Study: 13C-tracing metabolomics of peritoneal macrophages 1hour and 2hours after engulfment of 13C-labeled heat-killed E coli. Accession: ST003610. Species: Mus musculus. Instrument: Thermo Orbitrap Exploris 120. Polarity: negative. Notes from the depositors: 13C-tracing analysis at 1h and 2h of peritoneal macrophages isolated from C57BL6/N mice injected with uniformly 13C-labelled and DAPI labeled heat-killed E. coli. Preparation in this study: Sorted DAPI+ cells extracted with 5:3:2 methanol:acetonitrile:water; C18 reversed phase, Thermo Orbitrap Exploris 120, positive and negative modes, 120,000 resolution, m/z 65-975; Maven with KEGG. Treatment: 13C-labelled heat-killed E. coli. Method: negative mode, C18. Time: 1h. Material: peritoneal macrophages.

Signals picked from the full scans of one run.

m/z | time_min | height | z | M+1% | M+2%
126.965 | 3.73 | 6.0e5 | - | - | -
687.578 | 3.73 | 5.1e5 | 1 | 47 | -
449.294 | 3.73 | 4.7e5 | - | - | -
617.482 | 3.73 | 4.6e5 | 1 | 45 | -
187.098 | 3.73 | 3.5e5 | - | - | -
579.358 | 3.73 | 2.9e5 | 1 | 54 | -
797.493 | 3.73 | 2.1e5 | - | - | -
256.236 | 3.73 | 2.1e5 | - | - | -
558.333 | 3.73 | 1.7e5 | - | - | -
826.597 | 3.73 | 1.3e5 | - | - | -
821.469 | 3.73 | 1.2e5 | 2 | 83 | -
366.217 | 3.73 | 1.1e5 | - | - | -
96.922 | 3.73 | 1.1e5 | - | - | -
187.061 | 3.73 | 1.0e5 | - | - | -
170.046 | 3.73 | 8.0e4 | - | - | -
285.083 | 3.73 | 2.5e5 | - | - | -
411.170 | 3.73 | 1.9e5 | - | - | -
540.367 | 3.73 | 1.7e5 | - | - | -
566.383 | 3.73 | 1.0e5 | - | - | -
125.899 | 3.73 | 6.5e4 | - | - | -
150.887 | 3.73 | 6.5e4 | - | - | -
166.994 | 3.73 | 1.9e5 | - | - | -
164.083 | 3.73 | 9.6e4 | - | - | -
568.362 | 3.74 | 1.3e5 | - | - | -
582.378 | 3.74 | 5.2e5 | 1 | 31 | -
122.072 | 3.74 | 4.5e5 | - | - | -
134.891 | 3.74 | 1.8e5 | - | - | -
197.808 | 3.74 | 1.7e5 | - | - | -
100.934 | 3.74 | 1.7e5 | - | - | -
270.798 | 3.74 | 1.7e5 | - | - | -
208.935 | 3.74 | 1.5e5 | - | - | -
161.914 | 3.74 | 1.3e5 | - | - | -
102.957 | 3.74 | 1.2e5 | - | - | -
765.913 | 3.74 | 1.1e5 | 2 | 51 | -
115.921 | 3.74 | 1.1e5 | - | - | -
162.842 | 3.74 | 1.1e5 | - | - | -
255.822 | 3.74 | 9.9e4 | - | - | -
210.842 | 3.74 | 7.4e4 | - | - | -
208.845 | 3.74 | 7.1e4 | - | - | -
272.794 | 3.74 | 6.6e4 | - | - | -
142.975 | 3.74 | 6.1e4 | - | - | -
144.923 | 3.74 | 6.1e4 | - | - | -
324.763 | 3.74 | 6.0e4 | - | - | -
156.991 | 3.75 | 3.1e5 | - | - | -
223.020 | 3.75 | 2.8e5 | - | - | -
268.801 | 3.75 | 2.6e5 | - | - | -
266.804 | 3.75 | 1.5e5 | - | - | -
197.901 | 3.75 | 1.3e5 | - | - | -
162.931 | 3.75 | 1.1e5 | - | - | -
164.840 | 3.75 | 1.0e5 | - | - | -
234.976 | 3.75 | 1.0e5 | - | - | -
241.217 | 3.75 | 8.5e4 | - | - | -
328.757 | 3.75 | 7.4e4 | - | - | -
444.674 | 3.75 | 6.1e4 | - | - | -
290.903 | 3.75 | 3.8e5 | - | - | -
292.900 | 3.75 | 2.4e5 | - | - | -
343.995 | 3.75 | 2.3e5 | - | - | -
354.861 | 3.75 | 1.8e5 | - | - | -
256.922 | 3.75 | 1.8e5 | - | - | -
228.125 | 3.75 | 1.6e5 | - | - | -
115.040 | 3.75 | 1.4e5 | - | - | -
254.927 | 3.75 | 9.6e4 | - | - | -
163.840 | 3.75 | 8.0e4 | - | - | -
514.962 | 3.75 | 7.6e4 | - | - | -
305.173 | 3.75 | 7.5e4 | - | - | -
326.760 | 3.75 | 6.9e4 | - | - | -
516.956 | 3.76 | 6.2e5 | 1 | 36 | 75
214.922 | 3.76 | 2.6e5 | - | - | -
132.953 | 3.76 | 2.0e5 | - | - | -
171.103 | 3.76 | 1.6e5 | - | - | -
216.919 | 3.76 | 1.2e5 | - | - | -
356.858 | 3.76 | 1.1e5 | - | - | -
202.890 | 3.76 | 1.0e5 | - | - | -
119.947 | 3.76 | 9.6e4 | - | - | -
520.950 | 3.76 | 9.4e4 | - | - | -
243.160 | 3.76 | 7.3e4 | - | - | -
119.924 | 3.76 | 4.1e5 | - | - | -
482.255 | 3.76 | 3.3e5 | 2 | 59 | -
138.890 | 3.76 | 2.4e5 | - | - | -
404.208 | 3.76 | 1.8e5 | - | - | -
242.176 | 3.76 | 1.5e5 | - | - | -
260.874 | 3.76 | 1.4e5 | - | - | -
125.900 | 3.76 | 1.1e5 | - | - | -
243.069 | 3.76 | 9.7e4 | - | - | -
120.923 | 3.76 | 7.8e4 | - | - | -
511.182 | 3.76 | 6.8e4 | - | - | -
261.026 | 3.76 | 6.8e4 | - | - | -
124.966 | 3.76 | 6.5e4 | - | - | -
245.152 | 3.76 | 6.3e4 | - | - | -
238.892 | 3.77 | 5.0e5 | - | - | -
100.968 | 3.77 | 3.8e5 | - | - | -
382.843 | 3.77 | 3.1e5 | 1 | 26 | 47
280.866 | 3.77 | 2.8e5 | - | - | -
538.751 | 3.77 | 2.2e5 | - | - | -
103.004 | 3.77 | 1.9e5 | - | - | -
522.783 | 3.77 | 1.9e5 | - | - | -
234.859 | 3.77 | 1.3e5 | - | - | -
540.748 | 3.77 | 1.3e5 | - | - | -
123.969 | 3.77 | 1.2e5 | - | - | -
524.779 | 3.77 | 1.2e5 | - | - | -
85.008 | 3.77 | 7.3e4 | - | - | -
281.866 | 3.77 | 7.2e4 | - | - | -
293.176 | 3.77 | 7.1e4 | - | - | -
185.118 | 3.77 | 7.0e4 | - | - | -
462.816 | 3.77 | 6.7e4 | - | - | -
294.815 | 3.77 | 6.2e4 | - | - | -
234.820 | 3.77 | 3.8e5 | - | - | -
123.902 | 3.77 | 2.2e5 | - | - | -
500.779 | 3.77 | 2.0e5 | 1 | 33 | 74
420.972 | 3.77 | 1.4e5 | 1 | 25 | -
478.786 | 3.77 | 1.4e5 | - | - | -
174.954 | 3.77 | 1.3e5 | - | - | -
116.934 | 3.77 | 1.3e5 | - | - | -
154.919 | 3.77 | 1.2e5 | - | - | -
262.909 | 3.77 | 9.9e4 | - | - | -
442.810 | 3.77 | 9.7e4 | - | - | -
99.972 | 3.77 | 9.3e4 | - | - | -
216.909 | 3.77 | 8.6e4 | - | - | -
235.820 | 3.77 | 8.0e4 | - | - | -
596.723 | 3.77 | 7.0e4 | - | - | -
292.818 | 3.77 | 6.7e4 | - | - | -
474.793 | 3.78 | 6.1e5 | 1 | 28 | 73
320.881 | 3.78 | 4.0e5 | 1 | 20 | 34
418.810 | 3.78 | 3.3e5 | 1 | 30 | 44
454.787 | 3.78 | 2.5e5 | 1 | 34 | 73
240.077 | 3.78 | 2.1e5 | - | - | -
156.997 | 3.78 | 1.6e5 | - | - | -
440.813 | 3.78 | 1.2e5 | - | - | -
143.108 | 3.78 | 1.1e5 | - | - | -
236.817 | 3.78 | 1.1e5 | - | - | -
196.885 | 3.78 | 9.4e4 | - | - | -
616.729 | 3.78 | 8.4e4 | - | - | -
536.756 | 3.78 | 7.2e4 | - | - | -
470.254 | 3.78 | 7.0e4 | 2 | 85 | -
614.733 | 3.78 | 6.6e4 | - | - | -
213.150 | 3.78 | 6.0e4 | - | - | -
416.814 | 3.78 | 2.7e5 | 1 | 30 | -
279.870 | 3.78 | 1.8e5 | - | - | -
158.993 | 3.78 | 1.7e5 | - | - | -
181.940 | 3.78 | 1.1e5 | - | - | -
158.925 | 3.78 | 8.9e4 | - | - | -
460.820 | 3.78 | 7.3e4 | - | - | -
144.977 | 3.78 | 7.3e4 | - | - | -
182.937 | 3.78 | 6.8e4 | - | - | -
100.969 | 3.78 | 6.6e4 | - | - | -
157.123 | 3.78 | 4.2e5 | - | - | -
96.976 | 3.78 | 3.2e5 | - | - | -
436.821 | 3.78 | 3.0e5 | 1 | 27 | 62
380.847 | 3.78 | 1.7e5 | - | - | -
532.764 | 3.78 | 1.4e5 | 1 | 26 | 55
575.104 | 3.78 | 1.3e5 | 1 | 34 | 52
199.897 | 3.78 | 1.2e5 | - | - | -
573.103 | 3.78 | 1.1e5 | - | - | -
280.785 | 3.78 | 1.1e5 | - | - | -
572.104 | 3.78 | 1.0e5 | - | - | -
472.798 | 3.78 | 9.0e4 | - | - | -
574.105 | 3.78 | 7.4e4 | - | - | -
164.889 | 3.78 | 7.2e4 | - | - | -
516.794 | 3.78 | 6.8e4 | - | - | -
238.912 | 3.79 | 6.4e5 | - | - | -
315.254 | 3.79 | 3.8e5 | 1 | 15 | -
392.824 | 3.79 | 3.5e5 | 1 | 31 | 59
88.988 | 3.79 | 2.7e5 | - | - | -
356.848 | 3.79 | 2.4e5 | 1 | 31 | 88
390.829 | 3.79 | 1.7e5 | 1 | 27 | -
552.771 | 3.79 | 1.4e5 | 1 | 40 | 68
179.944 | 3.79 | 1.4e5 | - | - | -
180.860 | 3.79 | 1.3e5 | - | - | -
298.878 | 3.79 | 1.1e5 | - | - | -
177.860 | 3.79 | 9.5e4 | - | - | -
239.911 | 3.79 | 9.4e4 | - | - | -
294.896 | 3.79 | 9.3e4 | - | - | -
569.105 | 3.79 | 8.4e4 | - | - | -
274.786 | 3.79 | 7.9e4 | - | - | -
387.912 | 3.79 | 6.3e4 | - | - | -
763.561 | 3.79 | 6.2e4 | - | - | -
182.862 | 3.79 | 6.0e4 | - | - | -
290.903 | 3.79 | 4.3e5 | - | - | -
318.885 | 3.79 | 4.0e5 | 1 | 25 | -
171.139 | 3.79 | 2.5e5 | - | - | -
256.922 | 3.79 | 1.9e5 | - | - | -
274.879 | 3.79 | 1.9e5 | - | - | -
376.856 | 3.79 | 1.6e5 | - | - | -
237.916 | 3.79 | 1.3e5 | - | - | -
550.775 | 3.79 | 1.0e5 | 1 | 42 | -
309.856 | 3.79 | 9.0e4 | - | - | -
174.861 | 3.79 | 8.4e4 | - | - | -
335.797 | 3.79 | 7.0e4 | - | - | -
571.103 | 3.79 | 6.5e4 | - | - | -
197.808 | 3.80 | 5.7e5 | - | - | -
176.949 | 3.80 | 5.0e5 | - | - | -
195.811 | 3.80 | 4.1e5 | - | - | -
339.796 | 3.80 | 3.2e5 | - | - | -
258.918 | 3.80 | 3.1e5 | - | - | -
199.805 | 3.80 | 2.8e5 | - | - | -
292.900 | 3.80 | 2.8e5 | - | - | -
240.908 | 3.80 | 2.6e5 | - | - | -
336.796 | 3.80 | 2.5e5 | - | - | -
378.852 | 3.80 | 2.4e5 | 1 | 27 | -
316.890 | 3.80 | 2.0e5 | 1 | 18 | -
299.044 | 3.80 | 1.2e5 | - | - | -
291.903 | 3.80 | 6.9e4 | - | - | -
337.797 | 3.80 | 4.6e5 | - | - | -
254.927 | 3.80 | 1.3e5 | - | - | -
312.856 | 3.80 | 1.2e5 | - | - | -
260.914 | 3.80 | 1.0e5 | - | - | -
355.852 | 3.80 | 9.6e4 | - | - | -
310.855 | 3.80 | 8.7e4 | - | - | -
306.857 | 3.80 | 8.2e4 | - | - | -
213.880 | 3.80 | 6.3e4 | - | - | -
271.228 | 3.80 | 6.3e4 | - | - | -
234.920 | 3.80 | 5.9e4 | - | - | -
338.795 | 3.81 | 4.7e5 | - | - | -
334.798 | 3.81 | 4.1e5 | - | - | -
240.871 | 3.81 | 4.1e5 | - | - | -
158.893 | 3.81 | 1.2e5 | - | - | -
98.967 | 3.81 | 1.1e5 | - | - | -
185.155 | 3.81 | 9.4e4 | - | - | -
257.819 | 3.81 | 7.5e4 | - | - | -
143.916 | 3.81 | 1.3e5 | - | - | -
269.212 | 3.81 | 9.8e4 | - | - | -
255.822 | 3.81 | 8.0e4 | - | - | -
354.852 | 3.82 | 3.4e5 | - | - | -
372.862 | 3.82 | 9.2e4 | - | - | -
353.856 | 3.82 | 7.0e4 | - | - | -
177.903 | 3.82 | 6.8e4 | - | - | -
150.890 | 3.82 | 1.9e5 | - | - | -
228.991 | 3.82 | 1.0e5 | - | - | -
152.887 | 3.82 | 8.0e4 | - | - | -
78.919 | 3.82 | 4.1e5 | - | - | -
227.202 | 3.82 | 1.4e5 | - | - | -
94.981 | 3.83 | 4.8e5 | - | - | -
199.170 | 3.83 | 1.5e5 | - | - | -
191.020 | 3.83 | 1.3e5 | - | - | -
158.893 | 3.83 | 1.3e5 | - | - | -
136.899 | 3.83 | 9.5e4 | - | - | -
174.947 | 3.83 | 6.6e4 | - | - | -
132.923 | 3.83 | 1.2e5 | - | - | -
196.895 | 3.84 | 2.5e5 | - | - | -
352.856 | 3.84 | 2.1e5 | - | - | -
78.959 | 3.84 | 1.8e5 | - | - | -
256.902 | 3.84 | 1.5e5 | - | - | -
632.173 | 3.84 | 7.4e4 | 1 | 45 | -
294.831 | 3.84 | 6.0e5 | 1 | 30 | -
217.854 | 3.84 | 2.9e5 | - | - | -
174.887 | 3.84 | 2.0e5 | - | - | -
214.859 | 3.84 | 1.3e5 | - | - | -
154.928 | 3.84 | 1.0e5 | - | - | -
218.852 | 3.84 | 8.1e4 | - | - | -
292.837 | 3.84 | 7.2e4 | - | - | -
78.919 | 3.85 | 4.2e5 | - | - | -
161.100 | 3.85 | 2.8e5 | 1 | 11 | -
132.923 | 3.85 | 1.3e5 | - | - | -
208.935 | 3.85 | 1.2e5 | - | - | -
78.919 | 3.86 | 4.2e5 | - | - | -
176.895 | 3.86 | 9.4e4 | - | - | -
466.883 | 3.87 | 5.9e4 | - | - | -
89.024 | 3.87 | 1.6e5 | - | - | -
78.919 | 3.88 | 4.1e5 | - | - | -
65.015 | 3.88 | 2.9e5 | - | - | -
256.846 | 3.88 | 2.3e5 | - | - | -
238.870 | 3.89 | 2.8e5 | - | - | -
176.936 | 3.89 | 1.6e5 | - | - | -
176.884 | 3.90 | 7.1e4 | - | - | -
92.928 | 3.90 | 3.1e5 | - | - | -
114.935 | 3.91 | 3.6e5 | - | - | -
156.895 | 3.91 | 2.2e5 | - | - | -
92.928 | 3.91 | 3.4e5 | - | - | -
120.032 | 3.91 | 3.3e5 | - | - | -
159.894 | 3.91 | 2.2e5 | - | - | -
118.927 | 3.91 | 1.9e5 | - | - | -
83.025 | 3.91 | 1.6e5 | - | - | -
106.041 | 3.91 | 1.1e5 | - | - | -
94.925 | 3.92 | 2.2e5 | - | - | -
158.893 | 3.92 | 1.4e5 | - | - | -
78.959 | 3.93 | 1.1e5 | - | - | -
94.981 | 3.93 | 3.1e5 | - | - | -
137.892 | 3.93 | 2.5e5 | - | - | -
196.869 | 3.93 | 7.0e4 | - | - | -
94.925 | 3.94 | 2.2e5 | - | - | -
89.024 | 3.95 | 1.5e5 | - | - | -
272.883 | 3.95 | 6.1e5 | - | - | -
116.972 | 3.95 | 2.8e5 | - | - | -
222.937 | 3.95 | 1.0e5 | - | - | -
74.962 | 3.95 | 7.4e4 | - | - | -
94.981 | 3.96 | 2.9e5 | - | - | -
339.003 | 3.96 | 1.5e5 | - | - | -
120.032 | 3.96 | 3.1e5 | - | - | -
94.925 | 3.96 | 1.9e5 | - | - | -
196.904 | 3.96 | 7.3e4 | - | - | -
304.940 | 3.96 | 6.7e4 | - | - | -
262.929 | 3.97 | 7.3e4 | - | - | -
127.001 | 3.97 | 6.0e5 | - | - | -
99.006 | 3.97 | 3.0e5 | - | - | -
158.893 | 3.97 | 1.5e5 | - | - | -
181.009 | 3.97 | 1.1e5 | - | - | -
192.911 | 3.98 | 2.6e5 | - | - | -
118.970 | 3.98 | 1.1e5 | - | - | -
273.883 | 3.98 | 1.3e5 | - | - | -
204.971 | 3.98 | 1.1e5 | - | - | -
246.981 | 3.98 | 1.0e5 | - | - | -
84.991 | 3.98 | 9.5e4 | - | - | -
100.986 | 3.99 | 6.9e4 | - | - | -
103.040 | 3.99 | 2.5e5 | - | - | -
286.974 | 4.00 | 6.9e4 | - | - | -
162.893 | 4.00 | 4.4e5 | - | - | -
158.893 | 4.02 | 1.7e5 | - | - | -
162.893 | 4.04 | 4.6e5 | - | - | -
135.895 | 4.04 | 3.2e5 | - | - | -
127.001 | 4.05 | 4.9e5 | - | - | -
78.919 | 4.05 | 3.5e5 | - | - | -
161.894 | 4.06 | 1.9e5 | - | - | -
65.015 | 4.06 | 1.4e5 | - | - | -
158.893 | 4.07 | 1.9e5 | - | - | -
126.965 | 4.07 | 4.7e5 | - | - | -
114.934 | 4.07 | 2.7e5 | - | - | -
156.921 | 4.07 | 8.7e4 | - | - | -
80.917 | 4.08 | 4.0e5 | - | - | -
160.893 | 4.08 | 3.4e5 | - | - | -
117.929 | 4.09 | 6.2e5 | - | - | -
135.895 | 4.09 | 2.7e5 | - | - | -
195.906 | 4.09 | 5.4e5 | - | - | -
158.893 | 4.09 | 1.9e5 | - | - | -
162.893 | 4.10 | 5.1e5 | - | - | -
159.894 | 4.10 | 3.4e5 | - | - | -
238.870 | 4.11 | 2.5e5 | - | - | -
161.894 | 4.11 | 2.2e5 | - | - | -
158.893 | 4.11 | 2.0e5 | - | - | -
162.893 | 4.12 | 5.4e5 | - | - | -
126.965 | 4.12 | 4.6e5 | - | - | -
156.895 | 4.12 | 3.2e5 | - | - | -
83.025 | 4.13 | 2.2e5 | - | - | -
118.927 | 4.13 | 1.5e5 | - | - | -
195.906 | 4.13 | 5.7e5 | - | - | -
160.893 | 4.14 | 3.7e5 | - | - | -
156.895 | 4.14 | 3.1e5 | - | - | -
158.893 | 4.14 | 2.0e5 | - | - | -
234.872 | 4.16 | 2.4e5 | - | - | -
166.994 | 4.16 | 1.2e5 | - | - | -
156.895 | 4.16 | 3.1e5 | - | - | -
159.894 | 4.17 | 3.5e5 | - | - | -
126.965 | 4.17 | 4.5e5 | - | - | -
80.917 | 4.17 | 4.0e5 | - | - | -
112.986 | 4.18 | 3.1e5 | - | - | -
135.895 | 4.18 | 1.9e5 | - | - | -
156.895 | 4.18 | 3.2e5 | - | - | -
195.906 | 4.19 | 4.9e5 | - | - | -
83.025 | 4.19 | 2.1e5 | - | - | -
68.014 | 4.19 | 9.7e4 | - | - | -
162.893 | 4.20 | 5.9e5 | - | - | -
117.929 | 4.20 | 4.9e5 | - | - | -
164.896 | 4.21 | 2.4e5 | - | - | -
80.917 | 4.21 | 3.9e5 | - | - | -
155.002 | 4.22 | 1.9e5 | - | - | -
166.994 | 4.22 | 1.2e5 | - | - | -
68.014 | 4.22 | 1.4e5 | - | - | -
106.041 | 4.22 | 1.3e5 | - | - | -
97.041 | 4.22 | 6.2e4 | - | - | -
126.965 | 4.23 | 4.7e5 | - | - | -
192.911 | 4.23 | 1.6e5 | - | - | -
112.986 | 4.24 | 2.9e5 | - | - | -
238.870 | 4.24 | 2.9e5 | - | - | -
158.893 | 4.24 | 2.2e5 | - | - | -
78.919 | 4.24 | 3.6e5 | - | - | -
159.894 | 4.25 | 3.9e5 | - | - | -
234.872 | 4.25 | 2.6e5 | - | - | -
126.965 | 4.25 | 4.5e5 | - | - | -
83.025 | 4.25 | 3.4e5 | - | - | -
80.917 | 4.26 | 3.9e5 | - | - | -
135.895 | 4.26 | 1.6e5 | - | - | -
195.906 | 4.26 | 4.5e5 | - | - | -
156.895 | 4.27 | 3.3e5 | - | - | -
234.872 | 4.27 | 2.8e5 | - | - | -
164.896 | 4.27 | 2.6e5 | - | - | -
115.040 | 4.27 | 9.9e4 | - | - | -
162.893 | 4.28 | 6.1e5 | - | - | -
155.002 | 4.28 | 2.1e5 | - | - | -
101.024 | 4.28 | 1.4e5 | - | - | -
126.965 | 4.29 | 4.7e5 | - | - | -
195.906 | 4.30 | 4.3e5 | - | - | -
120.032 | 4.30 | 3.3e5 | - | - | -
112.986 | 4.30 | 3.2e5 | - | - | -
78.919 | 4.31 | 3.6e5 | - | - | -
126.965 | 4.32 | 4.7e5 | - | - | -
240.871 | 4.32 | 4.3e5 | - | - | -
234.872 | 4.32 | 2.4e5 | - | - | -
159.894 | 4.32 | 3.6e5 | - | - | -
83.025 | 4.32 | 3.4e5 | - | - | -
109.041 | 4.32 | 9.2e4 | - | - | -
159.894 | 4.33 | 3.9e5 | - | - | -
155.002 | 4.33 | 1.9e5 | - | - | -
93.021 | 4.33 | 1.3e5 | - | - | -
112.986 | 4.34 | 3.0e5 | - | - | -
164.896 | 4.36 | 2.4e5 | - | - | -
158.893 | 4.36 | 2.2e5 | - | - | -
126.965 | 4.36 | 4.5e5 | - | - | -
160.893 | 4.36 | 4.1e5 | - | - | -
80.917 | 4.36 | 4.0e5 | - | - | -
103.040 | 4.36 | 2.4e5 | - | - | -
101.024 | 4.36 | 1.3e5 | - | - | -
